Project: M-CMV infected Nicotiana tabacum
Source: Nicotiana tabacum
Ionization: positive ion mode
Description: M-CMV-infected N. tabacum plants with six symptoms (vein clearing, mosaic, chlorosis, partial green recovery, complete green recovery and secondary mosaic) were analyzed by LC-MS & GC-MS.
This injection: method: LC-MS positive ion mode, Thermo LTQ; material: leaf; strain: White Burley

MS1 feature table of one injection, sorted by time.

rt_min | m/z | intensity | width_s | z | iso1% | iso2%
5.25 | 767.7 | 1.5e4 | 7 | - | - | -
5.26 | 724.6 | 2.2e4 | 3 | - | - | -
5.26 | 607.6 | 1.7e4 | 2 | - | - | -
5.26 | 857.8 | 1.4e4 | 4 | - | - | -
5.26 | 729.6 | 6.7e4 | 2 | 1 | 31 | 15
5.26 | 695.8 | 6.1e4 | 2 | - | - | -
5.26 | 637.5 | 2.6e4 | 2 | - | - | -
5.26 | 299.4 | 2.3e4 | 3 | - | - | -
5.26 | 852.2 | 1.9e4 | 5 | - | - | -
5.26 | 716.4 | 1.7e4 | 5 | - | - | -
5.26 | 385.3 | 1.5e4 | 5 | - | - | -
5.26 | 856.6 | 1.3e4 | 9 | - | - | -
5.27 | 478.2 | 7.2e4 | 2 | 1 | 30 | -
5.27 | 666.5 | 5.7e4 | 3 | - | - | -
5.27 | 483.4 | 3.6e4 | 2 | - | - | -
5.27 | 678.5 | 2.7e4 | 2 | - | - | -
5.27 | 262.2 | 2.1e4 | 7 | - | - | -
5.27 | 625.7 | 1.4e4 | 9 | - | - | -
5.27 | 247.3 | 1.3e4 | 9 | - | - | -
5.27 | 984.4 | 2.4e4 | 6 | 1 | 66 | -
5.28 | 105.9 | 6.6e4 | 21 | - | - | -
5.28 | 983.9 | 2.6e4 | 5 | - | - | -
5.28 | 615.8 | 2.5e4 | 6 | - | - | -
5.28 | 723.8 | 2.0e4 | 10 | - | - | -
5.28 | 411.3 | 1.4e4 | 5 | - | - | -
5.29 | 384.1 | 4.7e4 | 3 | - | - | -
5.29 | 681.5 | 4.5e4 | 5 | - | - | -
5.29 | 903.4 | 4.2e4 | 7 | - | - | -
5.29 | 907.8 | 2.9e4 | 8 | - | - | -
5.29 | 706.4 | 2.2e4 | 2 | - | - | -
5.29 | 683.5 | 1.9e4 | 2 | - | - | -
5.29 | 192.2 | 1.6e4 | 8 | - | - | -
5.30 | 343.3 | 6.5e4 | 2 | - | - | -
5.30 | 674.6 | 4.9e4 | 5 | - | - | -
5.30 | 680.4 | 4.0e4 | 6 | - | - | -
5.30 | 642.9 | 2.0e4 | 1 | - | - | -
5.30 | 389.5 | 1.6e4 | 2 | - | - | -
5.30 | 883.6 | 1.4e4 | 5 | - | - | -
5.30 | 643.9 | 1.4e4 | 4 | - | - | -
5.30 | 679.8 | 2.5e4 | 3 | - | - | -
5.30 | 878.8 | 2.1e4 | 9 | - | - | -
5.30 | 267.3 | 2.1e4 | 4 | - | - | -
5.30 | 652.4 | 2.0e4 | 3 | 1 | 38 | -
5.30 | 775.6 | 1.4e4 | 3 | - | - | -
5.30 | 641.9 | 1.3e4 | 3 | - | - | -
5.31 | 743.5 | 4.7e4 | 2 | 1 | 35 | -
5.31 | 327.4 | 3.5e4 | 3 | - | - | -
5.31 | 738.5 | 1.7e4 | 3 | - | - | -
5.31 | 535.6 | 1.6e4 | 2 | - | - | -
5.32 | 638.3 | 5.4e4 | 3 | - | - | -
5.32 | 277.5 | 4.1e4 | 2 | - | - | -
5.32 | 639.2 | 3.9e4 | 3 | 1 | 49 | -
5.32 | 317.3 | 3.1e4 | 2 | - | - | -
5.32 | 284.4 | 2.3e4 | 2 | - | - | -
5.32 | 983.6 | 2.2e4 | 5 | - | - | -
5.32 | 440.5 | 2.1e4 | 2 | - | - | -
5.32 | 614.6 | 2.1e4 | 2 | - | - | -
5.32 | 594.3 | 2.0e4 | 3 | - | - | -
5.32 | 960.0 | 1.9e4 | 2 | - | - | -
5.32 | 642.6 | 1.8e4 | 3 | - | - | -
5.32 | 276.2 | 1.7e4 | 7 | - | - | -
5.32 | 636.5 | 1.4e4 | 9 | - | - | -
5.33 | 293.3 | 7.8e4 | 3 | - | - | -
5.33 | 510.6 | 5.6e4 | 2 | 1 | 25 | -
5.33 | 577.3 | 4.9e4 | 3 | - | - | -
5.33 | 615.0 | 4.2e4 | 3 | - | - | -
5.33 | 505.3 | 2.9e4 | 2 | - | - | -
5.33 | 616.8 | 2.7e4 | 4 | - | - | -
5.33 | 313.1 | 2.5e4 | 3 | - | - | -
5.33 | 612.8 | 2.0e4 | 2 | - | - | -
5.33 | 570.1 | 1.9e4 | 3 | - | - | -
5.33 | 613.9 | 1.7e4 | 4 | - | - | -
5.33 | 631.7 | 1.4e4 | 9 | - | - | -
5.33 | 379.4 | 1.8e4 | 6 | - | - | -
5.33 | 483.6 | 1.7e4 | 2 | - | - | -
5.34 | 329.4 | 5.8e4 | 2 | - | - | -
5.34 | 323.5 | 4.9e4 | 3 | - | - | -
5.34 | 985.8 | 2.6e4 | 1 | - | - | -
5.34 | 999.6 | 2.0e4 | 3 | - | - | -
5.34 | 85.5 | 1.8e4 | 6 | - | - | -
5.34 | 553.4 | 1.5e4 | 5 | - | - | -
5.34 | 993.4 | 1.4e4 | 3 | - | - | -
5.34 | 908.7 | 1.4e4 | 16 | - | - | -
5.35 | 522.9 | 3.7e4 | 2 | - | - | -
5.35 | 959.5 | 2.4e4 | 2 | - | - | -
5.35 | 768.4 | 2.4e4 | 6 | - | - | -
5.35 | 965.7 | 2.4e4 | 5 | 1 | 48 | -
5.35 | 334.3 | 2.2e4 | 3 | - | - | -
5.35 | 333.4 | 2.0e4 | 4 | - | - | -
5.35 | 441.0 | 1.5e4 | 3 | - | - | -
5.35 | 601.6 | 1.3e4 | 5 | - | - | -
5.35 | 855.2 | 2.1e4 | 4 | - | - | -
5.35 | 983.0 | 1.7e4 | 8 | 1 | 89 | -
5.35 | 974.3 | 1.6e4 | 9 | 1 | 68 | -
5.35 | 552.3 | 1.6e4 | 7 | - | - | -
5.35 | 957.5 | 1.6e4 | 5 | - | - | -
5.35 | 930.5 | 1.6e4 | 15 | - | - | -
5.35 | 813.7 | 1.3e4 | 15 | - | - | -
5.35 | 691.2 | 1.3e4 | 3 | - | - | -
5.35 | 352.3 | 1.3e4 | 5 | - | - | -
5.36 | 903.0 | 3.3e4 | 8 | - | - | -
5.36 | 964.0 | 3.1e4 | 3 | 1 | 68 | -
5.36 | 421.4 | 2.7e4 | 2 | - | - | -
5.36 | 626.3 | 2.1e4 | 4 | - | - | -
5.36 | 554.7 | 2.1e4 | 4 | - | - | -
5.36 | 810.6 | 1.6e4 | 16 | - | - | -
5.36 | 883.7 | 1.6e4 | 10 | - | - | -
5.36 | 925.2 | 1.5e4 | 7 | - | - | -
5.36 | 989.7 | 1.5e4 | 6 | - | - | -
5.37 | 274.2 | 2.0e4 | 5 | - | - | -
5.37 | 949.2 | 1.4e4 | 7 | - | - | -
5.38 | 296.1 | 5.1e4 | 3 | - | - | -
5.38 | 680.7 | 2.2e4 | 4 | - | - | -
5.38 | 977.8 | 2.1e4 | 6 | - | - | -
5.38 | 837.4 | 1.8e4 | 10 | - | - | -
5.38 | 857.7 | 1.4e4 | 3 | - | - | -
5.39 | 404.2 | 6.4e4 | 3 | 1 | 23 | -
5.39 | 907.1 | 2.5e4 | 4 | - | - | -
5.39 | 423.3 | 2.4e4 | 4 | - | - | -
5.39 | 884.8 | 2.4e4 | 5 | - | - | -
5.39 | 390.3 | 2.1e4 | 4 | - | - | -
5.39 | 925.7 | 1.8e4 | 7 | - | - | -
5.39 | 784.5 | 1.7e4 | 8 | - | - | -
5.39 | 299.2 | 1.7e4 | 5 | - | - | -
5.39 | 920.7 | 1.6e4 | 4 | - | - | -
5.39 | 704.8 | 1.4e4 | 2 | - | - | -
5.39 | 386.0 | 5.9e4 | 3 | 1 | 37 | 26
5.39 | 409.6 | 3.5e4 | 5 | 1 | 25 | -
5.39 | 551.1 | 2.8e4 | 3 | - | - | -
5.39 | 978.9 | 2.1e4 | 6 | - | - | -
5.39 | 264.3 | 1.9e4 | 3 | - | - | -
5.39 | 395.3 | 1.8e4 | 5 | - | - | -
5.39 | 225.2 | 1.7e4 | 3 | - | - | -
5.39 | 855.8 | 1.5e4 | 10 | - | - | -
5.39 | 892.8 | 1.5e4 | 2 | - | - | -
5.39 | 241.3 | 1.4e4 | 9 | - | - | -
5.39 | 419.2 | 1.3e4 | 7 | - | - | -
5.40 | 705.5 | 3.5e4 | 3 | - | - | -
5.40 | 706.7 | 3.2e4 | 5 | - | - | -
5.40 | 834.8 | 2.2e4 | 3 | 1 | 62 | -
5.40 | 275.3 | 1.6e4 | 6 | - | - | -
5.40 | 838.0 | 1.5e4 | 5 | - | - | -
5.40 | 243.2 | 1.4e4 | 15 | - | - | -
5.41 | 992.9 | 5.0e4 | 4 | - | - | -
5.41 | 878.2 | 3.7e4 | 3 | - | - | -
5.41 | 936.4 | 3.1e4 | 2 | - | - | -
5.41 | 909.0 | 2.3e4 | 7 | - | - | -
5.41 | 578.5 | 7.1e4 | 1 | - | - | -
5.41 | 788.4 | 6.7e4 | 2 | 1 | 66 | -
5.41 | 300.3 | 5.7e4 | 4 | - | - | -
5.41 | 854.4 | 5.7e4 | 5 | - | - | -
5.41 | 880.2 | 5.5e4 | 7 | 1 | 63 | -
5.41 | 902.1 | 4.9e4 | 2 | - | - | -
5.41 | 887.9 | 4.7e4 | 3 | - | - | -
5.41 | 859.7 | 4.0e4 | 2 | - | - | -
5.41 | 397.4 | 3.7e4 | 3 | 1 | 39 | -
5.41 | 231.3 | 3.4e4 | 2 | - | - | -
5.41 | 206.2 | 3.1e4 | 2 | - | - | -
5.41 | 403.2 | 2.3e4 | 2 | - | - | -
5.41 | 179.3 | 2.2e4 | 3 | - | - | -
5.41 | 575.5 | 2.0e4 | 2 | - | - | -
5.41 | 600.8 | 1.6e4 | 3 | - | - | -
5.41 | 769.2 | 1.6e4 | 7 | - | - | -
5.41 | 774.9 | 1.5e4 | 10 | - | - | -
5.42 | 601.2 | 2.5e4 | 3 | 1 | 45 | -
5.43 | 479.7 | 6.8e4 | 2 | - | - | -
5.43 | 626.7 | 2.7e4 | 3 | 1 | 59 | -
5.43 | 286.4 | 2.1e4 | 4 | - | - | -
5.43 | 518.6 | 1.8e4 | 1 | - | - | -
5.43 | 623.5 | 1.6e4 | 8 | - | - | -
5.43 | 409.1 | 1.5e4 | 3 | - | - | -
5.43 | 986.9 | 1.5e4 | 4 | - | - | -
5.43 | 482.1 | 1.4e4 | 3 | - | - | -
5.43 | 705.8 | 3.4e4 | 2 | - | - | -
5.43 | 295.9 | 3.2e4 | 2 | - | - | -
5.43 | 670.9 | 2.3e4 | 6 | 1 | 58 | -
5.43 | 882.7 | 1.8e4 | 5 | - | - | -
5.43 | 260.2 | 1.4e4 | 4 | - | - | -
5.44 | 300.2 | 5.1e4 | 2 | - | - | -
5.44 | 879.9 | 3.8e4 | 3 | - | - | -
5.44 | 299.6 | 2.6e4 | 3 | - | - | -
5.44 | 819.7 | 1.7e4 | 3 | - | - | -
5.44 | 488.5 | 1.7e4 | 2 | - | - | -
5.44 | 679.2 | 1.5e4 | 5 | - | - | -
5.45 | 532.3 | 6.1e4 | 2 | - | - | -
5.45 | 890.7 | 1.8e4 | 4 | - | - | -
5.45 | 954.0 | 1.5e4 | 7 | - | - | -
5.45 | 981.3 | 1.4e4 | 8 | - | - | -
5.46 | 314.2 | 4.2e4 | 5 | - | - | -
5.46 | 297.2 | 3.6e4 | 4 | - | - | -
5.46 | 298.3 | 2.1e4 | 4 | - | - | -
5.46 | 353.4 | 1.7e4 | 10 | - | - | -
5.46 | 258.3 | 1.7e4 | 7 | - | - | -
5.46 | 313.7 | 2.9e4 | 3 | - | - | -
5.46 | 958.3 | 2.6e4 | 2 | - | - | -
5.46 | 348.3 | 1.9e4 | 3 | - | - | -
5.46 | 863.4 | 1.8e4 | 4 | 1 | 69 | -
5.46 | 990.6 | 1.5e4 | 2 | - | - | -
5.46 | 101.0 | 1.4e4 | 21 | - | - | -
5.47 | 332.3 | 3.4e4 | 2 | - | - | -
